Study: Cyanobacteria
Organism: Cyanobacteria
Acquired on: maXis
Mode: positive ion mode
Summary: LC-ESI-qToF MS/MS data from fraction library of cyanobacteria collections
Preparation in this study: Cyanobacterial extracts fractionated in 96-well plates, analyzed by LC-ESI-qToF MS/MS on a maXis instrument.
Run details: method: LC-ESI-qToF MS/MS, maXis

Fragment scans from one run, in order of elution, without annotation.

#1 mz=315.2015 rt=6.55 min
20-100%: [299.1992	313.1747	313.2113	313.2722]
5-20%: [128.0586	135.0042	135.0522	173.0170	185.1286	212.1319	235.1268	243.1374	272.2981	301.2254]

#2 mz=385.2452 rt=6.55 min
20-100%: [129.1058	255.2582	259.0531	281.1479	282.8826	283.0132	302.8811	325.2133	327.2139	331.2116	341.2000	343.2177	356.1695	383.2148]

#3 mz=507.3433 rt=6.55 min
20-100%: [54.9243	140.0763	171.0591	177.1252	215.0907	223.1480	238.8826	243.1242	303.1444	308.1307	323.1203	417.8567	421.2190	496.8607]

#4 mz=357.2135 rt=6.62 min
20-100%: [159.0202	173.1321	203.1411	204.1381	221.0478	243.1342	245.9569	249.1514	285.1802	288.9228	301.0963	314.1985	338.7044	355.2764]

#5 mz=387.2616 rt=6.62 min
20-100%: [133.1030	172.1123	189.0597	290.1188	291.1266	384.6681	385.2292]
5-20%: [111.0424	250.9737	257.0962	287.2415	323.1902	325.2150	326.2153]

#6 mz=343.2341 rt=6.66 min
20-100%: [152.1020	230.1899	256.1832	262.9273	280.8639	325.2120	341.2071]
5-20%: [211.0980	226.9576	253.1887	301.1286	311.1958	326.2202	329.2111]

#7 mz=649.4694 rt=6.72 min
20-100%: [327.2292	329.2393	343.2238	344.2261]
5-20%: [137.0889	226.9540	319.1598	325.2101	328.2294	341.2049	345.2379	410.2670	461.8140	497.8773]

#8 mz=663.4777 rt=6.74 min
20-100%: [343.2233]
5-20%: [165.0731	168.0373	325.2033	327.2336	341.2112	344.2285	347.1858	357.2040	359.2199	390.1473	425.0441	496.7589	661.4284]

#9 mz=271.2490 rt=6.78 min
20-100%: [109.0971	121.0994	135.1178	145.0990	147.1139	149.1304	159.1146	161.1281	163.1147	163.1428	173.1268	201.1620	211.1010	215.1759]

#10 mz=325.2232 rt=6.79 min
20-100%: [119.0902	147.1212	157.1034	163.1122	163.1452	185.1068	234.0802	244.0536	271.2398	277.1141	298.1677	308.7316	308.8226	316.2256]

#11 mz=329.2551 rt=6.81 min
20-100%: [327.2264]
5-20%: [91.0627	109.1003	121.0985	133.0996	141.0931	147.1173	156.0821	161.1303	272.2417	282.8587	327.1873]
0-5%: [149.0903	311.2402]

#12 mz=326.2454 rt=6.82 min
20-100%: [130.0799	147.1161	159.0803	163.1527	189.1695	220.1725	237.0492	245.1179	271.2395	289.2491	308.2286	309.2317	316.7104	317.2345]
